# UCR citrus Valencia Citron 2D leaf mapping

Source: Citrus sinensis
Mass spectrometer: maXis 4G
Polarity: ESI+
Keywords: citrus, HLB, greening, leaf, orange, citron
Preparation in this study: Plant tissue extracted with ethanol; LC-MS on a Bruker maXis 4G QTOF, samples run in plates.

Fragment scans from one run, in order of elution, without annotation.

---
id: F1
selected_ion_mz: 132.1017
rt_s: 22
mz: [86.0970, 113.9686, 132.0994]
rel_int: [100, 11, 87]

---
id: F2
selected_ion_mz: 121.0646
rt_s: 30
mz: [78.9827, 88.0227, 93.0706, 96.9974, 97.0228, 121.0631]
rel_int: [21, 9, 17, 14, 10, 100]

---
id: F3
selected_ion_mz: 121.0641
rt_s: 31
mz: [78.9871, 121.0651]
rel_int: [8, 100]

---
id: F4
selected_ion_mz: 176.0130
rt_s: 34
mz: [78.9931, 97.0059, 98.9768, 106.9935, 116.9442, 118.0632, 125.0028, 138.9482, 142.0182, 143.0133, 150.0173, 156.9593, 158.0044, 158.9925, 160.0428, 173.0470, 176.0118]
rel_int: [9, 19, 15, 19, 22, 15, 21, 15, 27, 20, 18, 53, 100, 18, 25, 22, 68]

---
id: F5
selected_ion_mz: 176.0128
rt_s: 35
mz: [106.9899, 113.9646, 116.9778, 122.0607, 124.0101, 132.0018, 133.9735, 138.9517, 142.9860, 144.8267, 145.0275, 149.0042, 150.0201, 151.9817, 152.9530, 156.9637, 158.0017, 160.0742, 164.0289, 166.9867, 176.0123]
rel_int: [47, 32, 23, 14, 14, 13, 22, 19, 35, 30, 20, 12, 35, 20, 38, 87, 24, 27, 31, 37, 100]

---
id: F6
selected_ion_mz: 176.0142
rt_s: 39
mz: [88.9510, 106.9937, 116.9761, 125.0037, 147.0453, 149.0197, 156.9567, 158.0042, 159.0084, 160.0818, 164.0068, 169.9975, 170.9647, 171.0186, 176.0132]
rel_int: [29, 100, 29, 26, 46, 32, 58, 27, 15, 53, 42, 19, 37, 55, 26]

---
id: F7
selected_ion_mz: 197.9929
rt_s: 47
mz: [102.9687, 127.0398, 134.9857, 148.0484, 148.9763, 152.0586, 152.9541, 156.9624, 158.0040, 170.0393, 170.9355, 170.9727, 174.9736, 176.9798, 179.0900, 188.9674, 192.9153, 192.9810, 195.0521]
rel_int: [13, 9, 7, 13, 8, 18, 10, 13, 6, 14, 11, 19, 100, 18, 10, 16, 10, 20, 7]

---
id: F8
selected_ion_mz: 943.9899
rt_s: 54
mz: [151.1446, 250.0367, 337.9263, 451.4916, 462.0102, 575.2935, 579.7861, 627.1357, 676.8370, 677.9702, 708.1401, 744.3350, 746.6401, 773.7273, 793.4128, 793.5170, 795.3074, 798.6378, 804.6553, 820.5275, 835.1530, 843.6525, 845.6094, 868.6942, 923.0140, 924.9366, 941.5936, 943.9945]
rel_int: [6, 5, 7, 5, 6, 3, 7, 3, 6, 4, 5, 6, 6, 6, 4, 5, 6, 6, 4, 5, 6, 4, 5, 3, 4, 5, 5, 100]

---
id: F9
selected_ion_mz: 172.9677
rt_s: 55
mz: [74.9783, 84.9599, 85.9634, 102.0999, 102.9672, 122.0213, 125.9849, 130.0364, 132.0063, 133.9772, 143.9978, 150.0140, 151.9783, 154.9640, 156.9451, 162.0061, 172.9673]
rel_int: [9, 100, 15, 8, 22, 11, 36, 11, 24, 16, 25, 15, 9, 10, 12, 27, 34]

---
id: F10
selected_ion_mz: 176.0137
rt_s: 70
mz: [125.0009, 126.0117, 133.9910, 138.9534, 152.9507, 156.9543, 157.0822, 158.0008, 168.9511, 171.0598]
rel_int: [92, 77, 100, 73, 62, 69, 58, 69, 65, 92]

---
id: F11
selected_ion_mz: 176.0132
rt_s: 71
mz: [84.9584, 106.9929, 113.0241, 125.0019, 130.0172, 146.0378, 149.0161, 157.9629, 158.0001, 158.0502, 160.0776, 167.9963, 168.9581, 170.0405, 170.9527, 174.0626, 176.0124]
rel_int: [37, 28, 39, 39, 20, 39, 32, 28, 100, 45, 39, 41, 42, 79, 34, 37, 80]

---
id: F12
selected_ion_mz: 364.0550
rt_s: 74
mz: [105.0332, 106.0378, 127.0386, 138.9684, 151.1120, 154.9366, 168.9814, 170.9971, 177.0049, 185.0675, 201.0049, 201.0949, 217.0296, 219.0194, 223.9161, 239.0186, 245.0009, 246.0888, 271.0052, 280.0274, 287.2502, 301.0425, 303.9060, 330.0036, 330.9568, 338.9067, 353.0264, 355.0388]
rel_int: [39, 9, 100, 8, 9, 7, 7, 7, 11, 13, 16, 9, 7, 12, 11, 7, 10, 11, 9, 7, 7, 17, 9, 14, 14, 12, 7, 12]

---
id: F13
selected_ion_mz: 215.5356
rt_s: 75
mz: [98.9631, 100.9885, 105.0331, 105.0691, 126.9882, 130.9622, 133.9276, 134.9951, 140.0076, 144.9987, 149.9420, 155.0366, 158.0219, 158.9969, 160.9912, 162.0207, 169.0018, 174.9702, 174.9975, 180.0287, 181.1235, 193.0528, 194.0582, 195.0210, 200.1262, 207.9611, 211.0164, 213.9640]
rel_int: [40, 51, 51, 51, 51, 49, 44, 47, 49, 53, 36, 40, 47, 47, 58, 76, 56, 38, 64, 40, 67, 100, 56, 38, 82, 40, 38, 24]

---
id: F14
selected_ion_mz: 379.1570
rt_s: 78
mz: [90.0535, 129.0483, 147.0422, 151.0404, 156.0583, 169.0256, 174.9797, 189.0453, 194.0208, 205.0786, 206.0459, 220.0937, 220.1177, 231.0497, 233.0220, 275.0809, 281.0775, 281.3403, 289.0761, 301.9404, 313.1451, 319.0158, 336.9849, 338.8921, 340.0557, 368.1032, 377.1572, 379.1594]
rel_int: [8, 7, 11, 9, 9, 7, 9, 7, 7, 8, 10, 8, 36, 14, 10, 10, 7, 7, 8, 11, 10, 7, 8, 10, 7, 7, 8, 100]

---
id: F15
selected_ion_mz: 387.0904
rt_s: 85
mz: [84.0208, 117.0363, 127.0393, 144.9604, 145.0007, 145.0269, 149.0601, 163.0379, 177.0536, 178.0580, 191.0230, 221.0081, 229.0285, 245.0845, 268.0520, 271.0400, 311.0300, 329.0447, 339.0079, 339.0433, 344.9739, 350.9767, 358.0644, 358.8321, 367.0998, 385.0401, 385.0997, 387.0865]
rel_int: [4, 5, 5, 3, 5, 30, 10, 5, 100, 13, 4, 3, 8, 6, 5, 5, 4, 4, 4, 7, 4, 4, 5, 4, 4, 4, 4, 64]

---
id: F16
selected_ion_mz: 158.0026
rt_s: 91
mz: [97.0089, 97.0600, 97.9675, 98.0639, 106.9926, 113.9658, 114.9718, 115.0549, 116.9781, 124.9784, 125.0025, 128.9498, 133.9803, 134.9916, 135.9572, 139.9437, 142.9841, 146.9647, 153.9556, 158.0027]
rel_int: [27, 20, 19, 15, 87, 20, 18, 27, 31, 24, 92, 13, 28, 26, 11, 23, 77, 12, 15, 100]

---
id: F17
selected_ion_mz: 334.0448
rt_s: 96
mz: [95.0475, 98.9757, 105.0331, 106.0362, 120.0119, 123.0430, 147.0309, 149.0633, 150.0574, 158.9964, 177.0062, 179.0373, 193.0143, 193.0350, 215.0246, 221.0161, 239.0090, 239.0220, 266.9792, 267.0032, 294.0751, 296.9668, 297.0596, 298.0638, 316.0741, 319.0410, 332.2696, 334.0489]
rel_int: [3, 5, 100, 6, 2, 6, 4, 9, 3, 4, 4, 3, 3, 2, 3, 4, 4, 4, 2, 7, 3, 3, 21, 5, 3, 3, 3, 3]

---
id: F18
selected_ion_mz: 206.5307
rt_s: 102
mz: [84.9605, 91.0536, 98.9749, 99.0824, 105.0322, 106.0343, 121.0894, 125.9877, 128.9843, 133.0063, 144.0009, 152.8597, 154.0866, 169.0024, 174.9783, 177.0060, 182.9582, 184.0917, 184.9654, 202.9796]
rel_int: [13, 12, 20, 10, 100, 17, 16, 11, 6, 9, 11, 10, 10, 24, 11, 16, 8, 9, 41, 8]

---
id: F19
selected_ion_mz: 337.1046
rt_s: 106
mz: [121.1013, 122.0600, 143.0712, 145.0302, 147.0448, 147.1188, 155.0736, 175.0403, 177.0561, 189.0532, 213.0222, 218.9502, 221.1190, 229.0891, 241.0724, 264.0587, 288.0635, 290.0700, 294.9021, 303.1001, 315.9613, 317.8352, 317.9291, 321.0607, 329.8980, 335.0468, 335.0976, 337.1007]
rel_int: [5, 5, 7, 15, 8, 6, 6, 5, 5, 5, 6, 7, 4, 5, 8, 8, 6, 6, 5, 4, 4, 6, 12, 6, 5, 4, 6, 100]

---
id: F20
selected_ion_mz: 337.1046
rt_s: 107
mz: [86.0983, 154.0592, 158.1128, 193.0503, 199.0511, 200.1754, 202.0325, 204.1862, 207.0648, 208.0667, 235.1248, 236.8531, 257.9736, 272.9324, 273.0103, 276.9101, 286.9019, 294.9158, 295.9324, 302.7369, 309.0780, 312.9294, 313.9418, 317.0886, 321.0464, 327.9041, 333.8812, 337.1061]
rel_int: [5, 4, 4, 8, 5, 6, 6, 4, 4, 5, 4, 5, 4, 8, 4, 6, 5, 11, 10, 5, 5, 10, 5, 4, 6, 4, 4, 100]

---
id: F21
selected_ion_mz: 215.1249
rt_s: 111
mz: [102.9484, 126.9675, 126.9870, 140.0042, 144.9978, 147.9668, 149.0036, 150.9122, 158.9962, 163.0093, 170.0386, 172.9513, 174.0863, 174.9650, 177.0058, 182.0546, 184.0578, 194.9268, 196.9453, 203.0752, 215.1241]
rel_int: [6, 6, 7, 8, 9, 9, 5, 6, 8, 7, 7, 5, 7, 8, 7, 7, 12, 8, 8, 14, 100]

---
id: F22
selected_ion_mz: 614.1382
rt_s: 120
mz: [219.0698, 225.0319, 226.0935, 248.9391, 283.0837, 310.1030, 349.0714, 356.0787, 381.9601, 385.0967, 399.0176, 405.0913, 419.0848, 433.0559, 434.9417, 441.1479, 457.0939, 457.1170, 479.0985, 491.4625, 497.0992, 500.9850, 521.1179, 523.1194, 527.1210, 581.1293, 599.1234, 610.6823]
rel_int: [43, 49, 54, 37, 44, 47, 41, 41, 41, 47, 54, 37, 44, 44, 38, 43, 38, 62, 53, 41, 66, 41, 57, 41, 43, 100, 100, 57]

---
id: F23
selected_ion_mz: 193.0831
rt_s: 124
mz: [115.0516, 120.0822, 128.0172, 132.8994, 144.9574, 151.0286, 152.0553, 161.0391, 161.0642, 168.9790, 170.0439, 171.0112, 171.0340, 174.1351, 184.9436, 188.9762, 193.0843]
rel_int: [9, 8, 5, 7, 5, 3, 7, 10, 5, 5, 11, 5, 4, 6, 9, 8, 100]

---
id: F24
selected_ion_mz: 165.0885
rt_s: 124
mz: [78.9836, 84.9586, 107.0835, 123.1171, 125.9846, 133.9826, 142.9805, 143.9951, 155.0664, 158.0111, 162.0030, 165.0901]
rel_int: [13, 35, 10, 5, 19, 37, 19, 55, 10, 11, 20, 100]

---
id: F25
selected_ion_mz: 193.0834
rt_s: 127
mz: [91.0536, 103.0576, 119.0754, 135.0403, 146.0590, 147.0129, 149.0017, 161.0353, 164.0352, 172.0206, 173.0390, 175.1440, 176.0159, 179.0446, 190.0259, 191.0556, 193.0844]
rel_int: [12, 4, 4, 12, 25, 7, 5, 7, 7, 10, 11, 8, 13, 7, 7, 10, 100]

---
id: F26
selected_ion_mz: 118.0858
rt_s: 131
mz: [103.8857, 118.0849]
rel_int: [9, 100]

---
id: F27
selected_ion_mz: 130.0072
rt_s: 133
mz: [86.0201, 113.9624]
rel_int: [100, 42]

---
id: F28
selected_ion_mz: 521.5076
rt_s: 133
mz: [117.0344, 145.0279, 149.0532, 177.0559, 178.0578, 179.0661, 201.0592, 202.0803, 207.0604, 247.9400, 249.0760, 261.9996, 265.0821, 304.0809, 326.0976, 337.0945, 345.6777, 355.1175, 373.1265, 393.0266, 446.8401, 463.9309, 467.2352, 498.5005, 507.0827, 507.5060, 507.9787, 508.0228]
rel_int: [9, 52, 12, 100, 13, 17, 12, 9, 13, 8, 10, 11, 11, 11, 14, 9, 9, 20, 52, 9, 9, 9, 9, 33, 8, 35, 10, 9]

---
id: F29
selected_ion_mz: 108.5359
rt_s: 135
mz: [81.0688, 87.0010, 87.0148, 96.0107, 99.0103]
rel_int: [30, 34, 43, 36, 100]

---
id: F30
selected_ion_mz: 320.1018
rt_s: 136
mz: [91.0558, 137.0658, 149.0568, 167.0441, 167.0707, 173.0204, 173.0671, 174.9651, 177.0117, 177.0514, 178.0719, 179.0634, 191.0682, 192.9753, 204.0163, 217.0878, 219.0878, 219.1119, 222.0298, 223.0374, 244.9954, 249.1136, 274.0984, 281.0800, 281.3008, 284.0875, 293.1055, 294.9151]
rel_int: [23, 18, 24, 13, 19, 13, 24, 18, 28, 20, 13, 13, 14, 15, 22, 13, 14, 18, 31, 14, 16, 100, 15, 27, 14, 13, 13, 14]

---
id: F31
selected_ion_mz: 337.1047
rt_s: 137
mz: [91.0526, 105.0319, 109.0320, 127.0388, 127.0733, 129.0547, 143.0592, 176.0844, 182.0890, 200.0661, 213.0378, 231.0517, 237.2952, 240.0235, 245.0818, 275.8783, 276.1065, 277.1136, 294.9205, 295.9160, 305.0683, 305.1084, 310.9045, 316.1017, 316.2164, 326.0643, 335.1101, 337.1046]
rel_int: [11, 6, 8, 14, 5, 4, 5, 5, 5, 5, 4, 10, 5, 9, 4, 5, 5, 6, 8, 5, 4, 5, 5, 6, 5, 4, 5, 100]

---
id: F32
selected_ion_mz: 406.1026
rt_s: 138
mz: [87.0487, 97.0289, 129.0543, 145.0500, 153.0161, 177.0116, 191.0042, 229.0028, 251.0244, 252.0507, 270.0591, 303.0807, 307.0706, 329.1052, 330.0995, 333.0744, 343.0638, 352.0929, 359.0467, 360.1147, 361.0288, 368.8530, 369.0893, 377.0510, 383.0014, 395.0656, 397.0870, 406.1025]
rel_int: [4, 7, 12, 6, 9, 4, 5, 5, 6, 6, 6, 14, 6, 4, 5, 9, 4, 5, 13, 4, 4, 6, 5, 24, 4, 6, 5, 100]

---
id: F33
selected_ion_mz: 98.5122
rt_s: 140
mz: [77.9985, 87.0074, 96.0057, 98.5116]
rel_int: [11, 35, 14, 100]

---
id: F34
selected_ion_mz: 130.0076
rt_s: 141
mz: [88.9805, 116.9892, 120.0221, 130.0074]
rel_int: [21, 13, 14, 100]

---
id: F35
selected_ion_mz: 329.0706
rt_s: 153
mz: [97.0370, 106.0348, 149.0597, 159.0087, 159.0424, 159.0640, 161.0065, 169.1031, 191.0051, 208.1288, 219.0197, 253.0414, 253.0906, 255.0730, 269.0754, 271.0949, 272.0999, 273.1046, 276.0939, 280.9409, 285.1110, 287.0661, 291.0885, 295.1304, 296.0695, 297.0627, 325.0990, 327.1586]
rel_int: [11, 9, 11, 11, 8, 12, 8, 8, 8, 11, 13, 11, 13, 11, 9, 15, 9, 10, 8, 8, 24, 20, 9, 14, 17, 9, 11, 100]

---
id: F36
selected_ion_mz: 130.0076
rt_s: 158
mz: [78.9974, 88.9529, 97.0073, 97.9858, 106.9621, 116.9303, 120.0224, 130.0055]
rel_int: [49, 13, 37, 18, 16, 16, 14, 100]

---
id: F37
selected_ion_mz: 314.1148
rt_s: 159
mz: [122.0341, 137.0598, 138.0580, 147.0455, 149.0588, 150.0616, 162.9971, 167.0774, 177.0544, 188.0681, 194.0530, 203.0326, 209.0432, 219.1836, 221.0712, 225.2838, 229.0905, 237.0778, 240.0796, 249.0301, 251.0506, 258.0413, 271.0973, 279.0868, 291.9083, 294.9168, 296.0974, 312.1198]
rel_int: [9, 13, 8, 8, 100, 10, 9, 15, 18, 9, 11, 10, 10, 11, 11, 8, 10, 10, 12, 13, 10, 9, 9, 9, 8, 15, 10, 8]

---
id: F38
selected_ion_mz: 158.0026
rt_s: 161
mz: [97.9702, 106.9900, 107.9937, 111.9673, 116.9786, 125.0021, 133.9801, 134.9757, 135.0398, 135.9420, 139.0939, 142.9839, 145.0171, 148.9725, 151.9612, 155.0284, 158.0051]
rel_int: [29, 23, 15, 13, 10, 69, 22, 13, 22, 9, 6, 75, 21, 12, 15, 16, 100]

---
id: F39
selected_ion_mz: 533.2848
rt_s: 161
mz: [89.0413, 93.0689, 95.0119, 108.0994, 119.0490, 134.0599, 147.0481, 160.0687, 163.0357, 175.0183, 175.0408, 176.0763, 177.0544, 205.1388, 207.0660, 208.0723, 218.0975, 220.0956, 285.0924, 320.8759, 337.1076, 347.0414, 352.0956, 369.1187, 370.1105, 421.1136, 510.1219, 533.2831]
rel_int: [6, 10, 6, 6, 7, 6, 9, 9, 8, 9, 25, 6, 16, 10, 70, 10, 7, 7, 7, 6, 8, 6, 8, 10, 8, 6, 6, 100]

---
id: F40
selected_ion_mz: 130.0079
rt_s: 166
mz: [102.0067, 106.0201, 115.0018, 120.0198, 130.0069]
rel_int: [22, 18, 15, 16, 100]

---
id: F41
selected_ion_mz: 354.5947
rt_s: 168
mz: [85.0287, 137.0607, 149.0594, 153.0180, 163.0259, 170.9955, 177.0529, 189.0082, 201.0061, 207.0345, 217.0472, 219.0147, 237.0276, 237.0642, 262.0574, 269.0432, 271.0664, 286.9968, 289.8152, 303.0857, 304.0203, 304.0894, 325.0772, 334.0832, 343.0320, 343.0860, 343.2304, 344.0257]
rel_int: [19, 8, 9, 52, 7, 10, 19, 14, 8, 8, 9, 16, 14, 9, 8, 10, 7, 7, 8, 65, 7, 15, 70, 59, 12, 100, 9, 12]

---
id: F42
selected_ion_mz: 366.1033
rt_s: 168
mz: [85.0290, 143.0023, 153.0174, 158.9967, 161.0103, 170.9975, 177.0058, 177.0536, 185.0134, 189.0036, 201.0079, 203.0228, 219.0181, 237.0268, 259.0481, 261.0523, 301.0695, 303.0874, 304.0869, 325.0768, 326.0827, 327.0223, 334.0812, 335.0807, 341.0372, 343.0866, 344.0889, 359.0432]
rel_int: [8, 4, 35, 5, 7, 4, 5, 23, 4, 6, 6, 9, 14, 13, 6, 5, 6, 46, 12, 66, 4, 4, 86, 7, 4, 100, 10, 9]

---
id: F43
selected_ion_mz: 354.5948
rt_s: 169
mz: [85.0287, 131.0000, 153.0188, 173.0608, 177.0554, 179.0273, 182.9975, 185.0153, 203.0267, 219.0224, 237.0274, 240.9829, 252.0501, 261.0602, 273.0157, 285.0927, 291.0429, 299.0811, 303.0851, 325.0750, 334.0220, 334.0785, 337.2693, 343.0531, 343.0866, 343.9887, 344.0226, 344.0898]
rel_int: [21, 17, 50, 8, 32, 9, 8, 8, 14, 21, 17, 10, 10, 18, 9, 12, 11, 10, 62, 72, 9, 75, 9, 18, 100, 10, 9, 29]

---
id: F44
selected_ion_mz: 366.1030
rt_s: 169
mz: [85.0290, 147.0414, 153.0182, 154.0192, 170.9974, 175.0383, 177.0063, 177.0541, 178.0595, 185.0109, 201.0076, 203.0218, 207.0635, 219.0182, 237.0294, 251.0241, 252.0426, 261.0486, 303.0882, 304.0901, 325.0772, 326.0788, 334.0817, 335.0827, 343.0869, 344.0174, 344.0841, 359.0457]
rel_int: [9, 4, 33, 4, 5, 8, 7, 28, 4, 5, 6, 6, 12, 12, 15, 4, 5, 5, 57, 12, 69, 4, 64, 4, 100, 4, 6, 13]

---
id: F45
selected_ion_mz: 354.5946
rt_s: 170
mz: [85.0297, 112.9945, 137.0546, 153.0176, 161.0264, 170.9953, 177.0529, 189.0052, 201.0499, 217.9798, 222.0631, 237.0385, 257.0490, 261.0436, 298.0746, 301.0700, 302.9743, 303.0846, 304.0885, 305.0223, 325.0755, 325.2806, 334.0832, 334.3158, 338.3514, 343.0829, 346.0828, 351.0658]
rel_int: [18, 12, 12, 31, 15, 15, 77, 17, 13, 12, 13, 13, 18, 11, 13, 17, 13, 81, 22, 13, 49, 11, 90, 24, 20, 100, 12, 21]

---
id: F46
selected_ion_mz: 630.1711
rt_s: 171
mz: [129.0546, 153.0178, 177.0558, 207.0618, 286.0438, 301.0710, 302.0724, 303.0847, 304.0875, 331.0994, 337.0929, 357.0252, 375.0418, 377.0563, 393.0513, 449.1393, 463.1218, 464.1267, 465.1319, 475.1064, 476.1158, 589.2302, 609.1793, 610.1899, 611.1934, 628.1522, 628.6541, 630.1714]
rel_int: [8, 23, 16, 12, 14, 100, 18, 80, 18, 18, 8, 9, 7, 8, 15, 11, 21, 11, 13, 9, 13, 8, 21, 8, 14, 31, 20, 31]

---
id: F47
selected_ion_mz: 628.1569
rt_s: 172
mz: [85.0281, 177.0558, 179.0351, 207.0691, 251.0209, 258.0488, 287.0477, 301.0708, 302.0739, 303.0863, 317.0529, 323.0532, 331.1069, 341.0302, 360.0149, 375.0391, 376.0410, 393.0481, 394.0545, 463.1292, 464.1332, 465.1377, 475.1173, 503.0871, 609.1804, 610.1959, 613.1635, 628.1594]
rel_int: [9, 16, 7, 9, 7, 7, 8, 100, 10, 26, 10, 7, 10, 9, 9, 21, 8, 12, 13, 14, 7, 11, 10, 10, 11, 7, 7, 17]

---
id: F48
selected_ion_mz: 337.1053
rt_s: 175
mz: [145.0648, 147.0420, 157.1056, 159.0632, 167.0719, 172.0502, 177.0047, 179.0749, 189.0665, 201.0525, 204.0149, 221.0503, 222.0236, 244.0772, 247.0805, 261.0514, 265.0606, 265.0964, 273.0497, 279.0657, 279.9169, 290.0609, 294.9224, 305.0857, 312.9292, 319.1283, 325.1063, 337.1059]
rel_int: [4, 5, 6, 5, 6, 4, 7, 7, 9, 11, 6, 5, 7, 7, 6, 4, 4, 6, 5, 8, 7, 6, 14, 10, 16, 5, 4, 100]

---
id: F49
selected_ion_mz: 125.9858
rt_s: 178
mz: [84.9587, 85.9656, 97.0082, 102.9568, 102.9719, 111.9791, 112.9681, 120.9798, 122.8851, 125.9866]
rel_int: [100, 10, 7, 8, 23, 7, 9, 9, 4, 5]

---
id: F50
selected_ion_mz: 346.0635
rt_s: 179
mz: [82.0357, 93.0721, 98.9746, 110.9747, 116.9901, 125.0574, 162.0646, 165.0712, 184.0771, 203.9131, 219.0245, 221.0085, 225.0207, 245.0435, 249.1216, 251.0658, 277.0848, 279.0401, 281.9299, 291.1311, 300.1708, 301.0371, 302.9634, 315.0760, 324.0686, 332.0477, 335.0674, 346.0642]
rel_int: [12, 13, 16, 14, 12, 12, 12, 15, 13, 13, 21, 13, 21, 18, 14, 13, 13, 29, 14, 12, 12, 22, 13, 16, 33, 33, 12, 100]

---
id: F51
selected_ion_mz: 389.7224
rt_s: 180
mz: [86.0990, 133.0850, 141.0954, 149.0592, 159.0911, 159.1156, 177.0381, 185.1039, 195.1116, 196.1077, 207.0647, 212.1395, 234.9897, 237.1382, 254.1555, 265.0231, 298.1602, 304.6706, 340.2079, 340.2376, 340.7105, 342.0930, 346.8322, 351.2013, 354.2071, 375.7254, 376.7273, 389.7231]
rel_int: [12, 4, 4, 4, 4, 3, 5, 6, 7, 3, 7, 4, 4, 4, 6, 3, 6, 3, 8, 3, 10, 5, 4, 6, 7, 15, 5, 100]
